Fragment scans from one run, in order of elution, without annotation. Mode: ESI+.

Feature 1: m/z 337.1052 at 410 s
peak_mz   abundance
===================
96.0673   7
120.9919  12
124.9428  12
152.9428  9
154.9637  10
155.9643  14
157.9519  5
163.1080  12
165.9410  6
180.9480  17
182.9406  7
191.0006  5
198.9622  11
199.9614  9
208.9147  9
212.9584  21
227.2668  6
232.9855  6
235.0947  8
239.0599  6
258.9489  6
276.9825  10
327.9039  3
337.1103  100

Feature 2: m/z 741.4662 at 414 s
peak_mz   abundance
===================
80.9483   3
147.1147  6
251.0408  7
327.0706  18
328.0768  8
363.1652  4
383.1372  44
384.1386  9
439.1963  58
440.2034  21
495.2622  98
496.2673  27
551.3210  47
552.3321  12
607.3860  66
608.3868  19
663.4475  100
664.4496  32
665.4562  5

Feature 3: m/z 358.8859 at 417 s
peak_mz   abundance
===================
79.0177   13
102.9116  7
122.9403  8
137.9214  10
152.9485  15
153.9563  55
154.9451  12
155.9526  26
156.9440  18
165.9459  6
170.9597  25
175.9719  5
180.9537  6
185.9463  9
186.9475  9
194.8518  7
201.9507  6
205.1093  6
229.8998  8
236.8803  7
240.8843  8
252.8856  7
254.8928  7
270.8822  45
280.8699  12
288.8931  15
298.8806  100
316.8879  16

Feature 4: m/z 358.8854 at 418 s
peak_mz   abundance
===================
91.0573   13
124.9185  10
137.9271  28
140.9516  26
150.9982  10
152.9532  30
153.9592  100
154.9503  16
155.9610  13
156.9441  24
163.0763  11
170.9622  35
185.9484  19
192.8557  16
206.8862  12
211.8932  16
220.8518  12
224.8807  14
225.8527  12
226.8671  19
252.8784  42
270.8869  90
271.8589  12
280.8727  40
288.8984  82
298.8829  90
299.8864  13
300.8774  16

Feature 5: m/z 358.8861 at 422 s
peak_mz   abundance
===================
137.9272  16
140.9269  9
141.9198  15
152.9514  63
153.9573  71
156.9464  23
162.9505  21
169.9782  9
170.9582  21
180.9617  11
185.9474  11
206.0845  8
211.8968  8
221.8739  12
224.8792  12
225.8483  9
239.8676  16
252.8748  37
254.8960  19
268.8713  9
270.8846  100
272.9004  10
280.8700  57
281.8716  14
288.9012  36
298.8766  92
299.8803  13
316.8870  25

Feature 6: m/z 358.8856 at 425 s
peak_mz   abundance
===================
107.0464  10
121.9332  10
122.9361  11
126.0067  9
137.9305  20
141.9240  17
150.9473  24
152.9513  79
153.9593  88
156.9456  27
166.9419  23
170.9612  41
190.1519  10
191.0043  11
191.8752  11
241.9058  11
242.8934  11
252.8755  24
254.8918  42
270.8866  56
271.8774  14
280.8688  39
281.8700  16
288.9010  68
298.8770  100
299.8819  39
316.8936  44
331.9638  48

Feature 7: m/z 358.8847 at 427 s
peak_mz   abundance
===================
79.0216   13
120.9599  8
122.9395  10
138.9352  9
151.9152  10
152.9503  35
153.9581  41
155.9583  10
156.9523  11
158.9532  7
163.0719  8
166.9406  12
166.9892  11
170.9617  25
185.9514  12
193.8772  15
211.8609  10
211.8938  8
212.8990  11
213.8703  9
222.1455  8
228.8898  9
254.8874  11
270.8943  21
280.8766  32
288.9005  58
298.8855  100
316.9778  9

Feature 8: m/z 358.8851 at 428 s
peak_mz   abundance
===================
91.0534   17
116.9698  14
132.9374  21
137.9347  15
138.9294  14
140.9561  17
145.9957  14
153.9606  57
154.9511  37
155.9510  33
166.9382  23
170.9645  14
185.9488  15
196.8714  13
196.8985  12
207.8528  13
210.8631  13
211.8814  14
236.8848  17
252.8730  29
252.8921  31
270.8889  52
272.9003  36
280.8775  56
288.8986  72
298.8807  100
299.8887  12
316.8966  63

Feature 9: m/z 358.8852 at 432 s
peak_mz   abundance
===================
79.0221   8
93.9552   15
120.9213  13
133.9054  8
137.9316  14
138.9383  8
152.9510  49
153.9597  54
154.9644  14
155.9529  16
163.9536  10
170.9603  12
179.9503  8
197.0561  9
202.8539  8
224.8838  20
231.8954  9
242.8926  10
244.8768  8
254.8872  8
270.8857  38
272.9053  22
280.8723  34
288.8986  42
290.8946  10
298.8850  100
306.9103  9
316.8914  12

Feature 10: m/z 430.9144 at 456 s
peak_mz   abundance
===================
90.9802   69
91.9848   3
98.9847   7
135.0069  4
157.9987  3
158.9687  44
197.0897  4
226.9603  100
242.1750  5
294.9530  10
295.1062  8
345.1008  4

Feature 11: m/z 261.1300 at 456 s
peak_mz   abundance
===================
75.9283   24
92.9525   25
107.0649  27
115.9630  21
119.0892  27
122.9246  40
122.9424  30
124.9361  22
126.9738  21
132.0623  26
133.9801  33
142.9514  40
152.9872  21
154.9519  36
156.0474  21
156.9698  48
158.9636  21
161.1025  19
171.0019  100
172.9658  46
184.9455  27
187.0795  22
194.0179  22
211.8876  27
220.1805  22
233.9030  19
238.8840  26
247.9309  28

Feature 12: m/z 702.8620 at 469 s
peak_mz   abundance
===================
90.9763   64
158.9641  64
226.9510  100
294.9379  8
362.9265  33
430.9137  24

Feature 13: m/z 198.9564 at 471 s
peak_mz   abundance
===================
79.0184   47
105.9557  13
117.9387  16
120.9258  32
121.9700  14
122.9393  47
125.9865  10
126.9163  12
130.9661  28
132.9924  12
133.9045  9
136.9517  16
137.9259  13
138.9321  13
139.9962  10
140.9516  14
141.9207  9
152.9135  9
152.9503  100
153.9593  49
154.9634  49
157.0974  11
158.9279  19
161.9166  10
164.9646  19
169.9265  18
170.9607  86
172.8810  9

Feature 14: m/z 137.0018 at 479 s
peak_mz   abundance
===================
76.9957   6
77.9866   26
86.0033   29
86.9922   73
87.9287   5
87.9964   5
95.0088   100
95.9982   71
96.9976   3
100.9849  4
104.0135  41
106.9994  4
107.9902  4
116.0053  12
125.0109  8

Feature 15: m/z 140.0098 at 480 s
peak_mz   abundance
===================
76.9609   6
78.9962   35
80.0218   5
88.9968   5
97.0078   100
97.9428   4
99.0034   59
101.0073  4
101.9928  8
105.9621  5
109.0109  8
110.0078  9
117.0177  3
118.9954  4
119.0152  13
122.9866  7
124.9640  23

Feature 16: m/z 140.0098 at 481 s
peak_mz   abundance
===================
78.9601   5
78.9953   19
80.9882   16
87.9977   7
88.9969   12
89.9935   5
93.9661   5
93.9806   7
94.0124   9
95.0110   7
97.0079   100
99.0030   52
101.8699  11
104.9506  11
106.9583  8
108.0828  9
108.9978  9
109.9781  14
110.0067  19
115.0172  14
116.9107  5
118.9940  7
122.9554  5
124.9642  49
125.0023  29
125.9549  13
125.9739  12

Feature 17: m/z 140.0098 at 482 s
peak_mz   abundance
===================
76.9885   6
78.9584   5
78.9937   22
79.0225   9
80.9908   20
81.0111   4
88.9921   8
90.9898   8
95.0088   4
96.0100   4
97.0079   100
99.0022   54
101.9946  11
105.9655  6
106.0101  6
108.0110  5
108.9938  6
109.9445  5
110.0061  8
117.0076  10
119.0138  14
121.9822  4
122.9683  9
124.9651  33
125.0031  8
125.9696  8

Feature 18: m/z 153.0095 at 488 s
peak_mz   abundance
===================
72.9376   20
78.9958   35
79.0209   13
87.9055   20
88.9681   7
88.9928   5
90.9469   32
90.9810   13
97.0074   100
101.0134  17
104.9967  20
106.9619  6
107.0093  5
108.9576  11
108.9911  12
109.0112  23
110.0205  13
118.0178  11
120.9408  11
122.9678  10
123.0071  27
135.9263  5
138.9510  8
138.9983  10
140.9790  25
141.0157  32
141.9875  23
150.9545  5

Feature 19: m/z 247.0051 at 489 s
peak_mz   abundance
===================
90.9017   11
92.9011   3
99.0023   5
108.9128  14
109.9780  6
125.0014  33
125.9724  6
127.9866  4
140.9959  19
143.0122  50
143.9838  53
153.8935  37
157.0111  5
159.0068  100
160.0114  5
161.9922  5
166.9972  5
168.9170  29
168.9911  26
171.9026  45
186.9272  78
187.0019  85
189.9113  9
204.9358  7

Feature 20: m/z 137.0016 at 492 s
peak_mz   abundance
===================
76.9990   5
77.9866   37
78.9967   4
85.9402   6
86.0030   36
86.9264   5
86.9919   70
87.0276   4
87.9267   3
87.9968   17
91.9836   8
94.9136   6
95.0092   100
95.9988   62
96.9857   6
97.0044   18
102.9497  11
104.0136  94
107.0792  5
116.0058  22
116.9951  15
124.9168  4

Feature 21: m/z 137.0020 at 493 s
peak_mz   abundance
===================
70.9803   3
74.0102   7
74.9892   4
76.9979   3
77.9880   20
78.9890   5
86.0023   41
86.9923   60
87.0568   5
87.9951   11
89.0001   4
95.0085   100
95.9983   62
96.9864   3
97.0043   13
99.0048   14
104.0129  52
105.0056  4
108.9278  4
116.0043  13
116.9953  6
125.0104  3

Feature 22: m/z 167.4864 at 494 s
peak_mz   abundance
===================
72.9361   16
79.0045   13
79.0211   32
87.0195   17
88.9674   18
90.9472   63
91.9855   12
95.0092   14
97.0081   20
100.0009  56
101.0054  23
101.9965  69
108.0155  21
108.9592  13
109.0081  24
110.0090  13
111.0015  22
116.9084  26
120.9378  19
123.9929  30
134.9191  45
134.9562  100
138.0210  13
138.9935  18
150.9511  21
152.9297  25
152.9666  65
155.9528  14

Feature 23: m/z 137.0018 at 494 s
peak_mz   abundance
===================
70.9552   3
71.0075   4
76.9971   6
77.9894   18
79.0205   8
86.0036   12
86.9922   85
87.9289   8
87.9905   5
94.8667   3
95.0093   100
95.9978   82
96.0728   3
96.9919   4
97.0058   13
99.0031   5
104.0126  41
108.9706  4
109.9811  3
116.0054  18
125.0127  8

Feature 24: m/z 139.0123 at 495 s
peak_mz   abundance
===================
77.9832   3
78.9958   30
79.0201   9
80.9950   3
85.9745   3
88.9902   12
91.9528   4
95.0129   9
97.0069   100
97.9928   3
99.0024   10
102.9965  4
110.0174  3
118.0147  5
120.0238  4
120.9891  8
122.9679  4
123.9729  7
127.0005  6

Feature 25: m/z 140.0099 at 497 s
peak_mz   abundance
===================
78.9974   81
80.9913   30
90.9878   7
95.9797   4
97.0069   100
99.0022   96
100.9439  7
101.9913  18
103.9979  8
104.9567  14
106.9570  6
109.9653  4
110.0073  8
116.9664  5
117.0148  16
118.0139  9
118.9925  6
120.0187  14
122.9674  6
123.9757  11
124.9628  36
125.0036  9
125.9755  14
127.9508  7
131.9982  4
134.9610  3
134.9859  7
136.9270  5

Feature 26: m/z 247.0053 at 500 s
peak_mz   abundance
===================
87.9057   5
90.9020   13
97.0078   14
99.0065   4
122.9726  4
125.0026  16
125.9745  8
127.9883  9
140.9961  7
143.0120  63
143.9826  27
153.8934  30
153.9273  5
153.9650  4
157.0120  6
159.0075  100
163.9655  4
168.9165  24
168.9900  37
169.9228  4
171.9020  27
171.9770  4
186.9268  34
187.0021  77
189.9175  5
191.9163  4
204.9375  3
241.0453  3

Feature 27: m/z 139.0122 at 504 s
peak_mz   abundance
===================
78.9956   41
79.0171   14
79.9858   3
81.0072   3
88.9910   13
90.9762   4
96.0009   5
97.0070   100
99.0010   3
100.9935  8
106.9751  3
108.9910  7
109.0118  6
115.0168  6
118.0164  8
122.9669  8
123.9792  3
125.9574  5

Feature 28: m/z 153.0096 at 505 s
peak_mz   abundance
===================
72.9362   11
78.9965   38
79.0180   13
87.9047   11
90.9485   27
90.9765   6
97.0074   100
101.0133  23
104.9596  5
104.9917  10
105.9165  5
106.9743  13
108.9909  7
109.0100  10
110.0182  25
118.0163  20
120.9396  6
122.9687  5
123.0072  26
123.9736  5
134.9197  4
138.9521  6
139.0014  14
140.9787  26
141.0164  25
141.9878  4
142.9917  6
150.9502  8

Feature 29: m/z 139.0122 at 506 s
peak_mz   abundance
===================
78.9957   25
88.9879   6
95.0006   3
97.0072   100
99.0037   6
102.9770  3
104.9565  8
105.9702  3
108.9909  5
118.0166  4
122.9672  8
124.9853  6

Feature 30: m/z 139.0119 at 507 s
peak_mz   abundance
===================
78.9964   42
79.0188   5
86.9905   8
87.9986   5
88.9926   4
90.9796   9
95.0074   6
97.0077   100
100.9950  10
101.9847  6
103.9910  5
107.9544  4
108.9877  9
109.0098  9
115.0098  4
118.0140  14
120.9389  4
120.9879  9
122.9700  14
123.9555  4
123.9778  14
125.9545  4

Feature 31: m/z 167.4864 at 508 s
peak_mz   abundance
===================
71.9295   18
72.9332   17
79.0024   21
79.0195   36
88.0102   16
90.9446   21
91.9841   26
97.0063   16
100.0016  68
100.0775  11
101.0050  32
101.9975  95
108.0162  66
108.9588  17
109.0050  59
110.0158  12
111.0040  13
114.9893  13
119.9312  15
120.9391  28
120.9789  19
125.9634  11
134.9198  38
134.9563  100
137.9432  14
150.9509  33
152.9309  11
152.9680  54

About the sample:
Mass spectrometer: Maxis II HD Bruker q-TOF
Study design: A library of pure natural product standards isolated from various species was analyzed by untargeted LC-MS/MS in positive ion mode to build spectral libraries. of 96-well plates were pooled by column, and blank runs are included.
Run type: standard
Data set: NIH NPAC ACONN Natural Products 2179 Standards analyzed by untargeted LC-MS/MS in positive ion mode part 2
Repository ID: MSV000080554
